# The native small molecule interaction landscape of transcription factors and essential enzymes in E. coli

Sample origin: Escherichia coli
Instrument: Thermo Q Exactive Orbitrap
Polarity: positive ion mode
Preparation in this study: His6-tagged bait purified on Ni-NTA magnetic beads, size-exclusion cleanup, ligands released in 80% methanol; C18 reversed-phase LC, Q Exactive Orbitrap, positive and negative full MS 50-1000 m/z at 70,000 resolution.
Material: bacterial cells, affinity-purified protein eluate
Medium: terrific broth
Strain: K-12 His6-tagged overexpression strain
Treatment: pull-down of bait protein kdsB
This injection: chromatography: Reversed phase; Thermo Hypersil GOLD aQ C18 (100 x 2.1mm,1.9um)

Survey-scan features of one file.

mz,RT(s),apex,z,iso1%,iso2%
184.888,17,6.9e4,-,-,-
265.131,21,1.2e5,-,-,-
115.964,30,1.4e5,-,-,-
265.136,31,1.1e5,-,-,-
265.130,36,1.1e5,-,-,-
265.134,45,1.5e5,-,-,-
265.364,47,1.5e5,-,-,-
425.178,54,5.0e5,-,-,-
239.224,56,4.2e8,1,13,34
301.224,56,2.2e7,1,13,1
317.219,56,7.8e6,1,13,-
240.221,56,2.8e6,-,-,-
200.104,56,1.3e6,-,-,-
242.218,56,9.8e5,1,16,-
216.099,56,2.6e5,-,-,-
293.242,56,2.5e5,-,-,-
180.101,56,2.1e5,-,-,-
220.240,56,1.4e5,-,-,-
357.241,56,1.3e5,-,-,-
118.123,57,3.8e8,1,7,-
219.242,57,1.4e7,1,15,-
279.263,57,1.3e7,1,15,2
255.219,57,4.5e6,1,9,29
319.258,57,2.9e5,-,-,-
1336.340,57,2.3e5,-,-,-
178.143,57,2.1e5,-,-,-
267.246,57,2.1e5,-,-,-
329.246,57,1.2e5,-,-,-
850.074,57,9.2e4,-,-,-
257.219,58,5.2e6,-,-,-
119.120,58,1.3e6,1,10,-
277.201,58,1.2e6,-,-,-
238.081,58,1.0e6,-,-,-
239.128,58,3.0e5,-,-,-
235.142,58,2.5e5,-,-,-
1391.369,58,1.2e5,-,-,-
260.063,59,2.2e6,-,-,-
282.044,59,1.5e6,-,-,-
222.086,59,1.4e6,-,-,-
257.099,59,9.4e5,-,-,-
319.135,59,9.2e5,-,-,-
297.211,59,8.3e5,-,-,-
393.172,59,4.8e5,-,-,-
160.086,59,4.2e5,-,-,-
353.207,59,3.0e5,-,-,-
258.217,59,2.8e5,-,-,-
277.125,59,2.7e5,-,-,-
321.151,59,1.8e5,-,-,-
1391.286,59,1.8e5,-,-,-
140.104,60,1.6e7,1,7,-
164.930,60,8.6e6,-,-,-
186.911,60,6.0e6,-,-,-
180.097,60,4.4e6,1,7,-
142.948,60,3.5e6,-,-,-
204.922,60,9.6e5,-,-,-
344.019,60,9.3e5,-,-,-
304.026,60,7.9e5,-,-,-
384.011,60,5.4e5,-,-,-
205.103,60,5.2e5,-,-,-
118.157,60,5.1e5,-,-,-
200.125,60,4.8e5,-,-,-
270.893,60,4.7e5,-,-,-
375.162,60,4.6e5,-,-,-
341.117,60,4.3e5,-,-,-
403.176,60,4.2e5,-,-,-
291.141,60,3.8e5,-,-,-
279.081,60,3.8e5,-,-,-
289.125,60,3.6e5,-,-,-
469.148,60,3.5e5,-,-,-
141.102,60,3.4e5,-,-,-
233.099,60,2.7e5,-,-,-
189.073,60,2.6e5,-,-,-
397.144,60,2.4e5,-,-,-
285.092,60,2.3e5,-,-,-
323.107,60,1.9e5,-,-,-
294.891,60,1.2e5,-,-,-
118.259,60,1.1e5,-,-,-
286.060,61,5.7e6,1,8,-
226.904,61,5.2e6,-,-,-
266.896,61,3.5e6,-,-,-
246.068,61,2.9e6,-,-,-
236.235,61,1.8e6,-,-,-
352.032,61,1.8e6,1,12,-
332.868,61,1.8e6,-,-,-
398.839,61,1.4e6,-,-,-
245.099,61,9.2e5,-,-,-
292.875,61,7.8e5,-,-,-
482.822,61,7.7e5,-,-,-
414.032,61,7.3e5,-,-,-
460.840,61,6.9e5,-,-,-
498.015,61,6.6e5,-,-,-
311.067,61,6.1e5,-,-,-
544.822,61,4.9e5,-,-,-
376.858,61,4.8e5,-,-,-
203.088,61,4.7e5,-,-,-
438.858,61,4.0e5,-,-,-
303.140,61,3.8e5,-,-,-
493.973,61,3.4e5,-,-,-
171.062,61,3.3e5,-,-,-
299.916,61,3.1e5,-,-,-
504.803,61,2.9e5,-,-,-
606.822,61,2.8e5,-,-,-
416.850,61,2.6e5,-,-,-
599.937,61,2.6e5,-,-,-
481.261,61,2.5e5,-,-,-
333.151,61,2.3e5,-,-,-
354.048,61,2.3e5,-,-,-
151.131,61,2.3e5,-,-,-
354.876,61,2.1e5,-,-,-
215.088,61,2.1e5,-,-,-
584.840,61,2.0e5,-,-,-
493.166,61,2.0e5,-,-,-
351.060,61,1.9e5,-,-,-
314.055,61,1.8e5,-,-,-
329.055,61,1.7e5,-,-,-
193.044,61,1.7e5,-,-,-
310.886,61,1.7e5,-,-,-
178.158,61,1.7e5,-,-,-
716.731,61,1.6e5,-,-,-
248.084,61,1.5e5,-,-,-
335.199,61,1.5e5,-,-,-
225.070,61,1.4e5,-,-,-
416.876,61,1.4e5,-,-,-
242.284,61,1.2e5,-,-,-
712.786,61,1.0e5,-,-,-
235.237,63,2.3e8,1,13,1
136.112,63,2.5e6,1,13,-
392.025,63,2.5e6,1,11,-
436.014,63,2.1e6,-,-,-
497.989,63,1.8e6,-,-,-
563.960,63,1.5e6,1,15,-
370.043,63,1.4e6,-,-,-
603.953,63,9.5e5,1,12,-
476.007,63,8.6e5,-,-,-
457.996,63,8.1e5,-,-,-
326.053,63,7.6e5,-,-,-
173.078,63,6.6e5,-,-,-
669.924,63,5.6e5,1,19,-
625.961,63,5.5e5,-,-,-
217.104,63,5.4e5,-,-,-
247.114,63,5.4e5,-,-,-
301.125,63,5.1e5,-,-,-
261.130,63,4.7e5,-,-,-
522.814,63,4.7e5,-,-,-
118.089,63,4.5e5,-,-,-
603.979,63,4.5e5,-,-,-
643.997,63,4.3e5,-,-,-
169.949,63,4.0e5,-,-,-
665.979,63,3.7e5,-,-,-
437.235,63,3.7e5,-,-,-
500.858,63,3.5e5,-,-,-
588.786,63,3.3e5,-,-,-
749.961,63,3.3e5,-,-,-
522.841,63,3.3e5,-,-,-
259.115,63,3.2e5,-,-,-
833.942,63,3.0e5,-,-,-
753.906,63,2.9e5,-,-,-
690.804,63,2.9e5,-,-,-
405.880,63,2.8e5,-,-,-
332.915,63,2.7e5,-,-,-
709.943,63,2.7e5,-,-,-
335.167,63,2.6e5,-,-,-
438.832,63,2.6e5,-,-,-
248.930,63,2.5e5,-,-,-
566.804,63,2.4e5,-,-,-
672.768,63,2.4e5,-,-,-
628.804,63,2.3e5,-,-,-
525.983,63,2.3e5,-,-,-
694.750,63,2.3e5,-,-,-
610.767,63,2.2e5,-,-,-
460.012,63,2.1e5,-,-,-
195.060,63,2.0e5,-,-,-
1085.888,63,1.8e5,-,-,-
144.138,63,1.8e5,-,-,-
544.796,63,1.7e5,-,-,-
233.944,63,1.5e5,-,-,-
180.138,63,1.5e5,-,-,-
774.786,63,1.4e5,-,-,-
668.822,63,1.3e5,-,-,-
921.870,63,1.3e5,-,-,-
129.052,63,1.3e5,-,-,-
942.750,63,1.2e5,-,-,-
858.768,63,1.2e5,-,-,-
515.148,63,1.2e5,-,-,-
379.193,63,1.1e5,-,-,-
734.768,63,1.0e5,-,-,-
432.017,64,1.5e6,1,11,-
541.979,64,1.1e6,1,17,-
760.792,64,6.1e5,-,-,-
339.908,64,5.4e5,-,-,-
519.997,64,5.4e5,-,-,-
687.961,64,4.6e5,-,-,-
1180.702,64,4.5e5,-,-,-
771.943,64,3.6e5,-,-,-
393.208,64,3.4e5,-,-,-
650.786,64,3.1e5,-,-,-
164.143,64,2.6e5,-,-,-
305.156,64,2.5e5,-,-,-
647.942,64,2.5e5,-,-,-
330.050,64,2.3e5,-,-,-
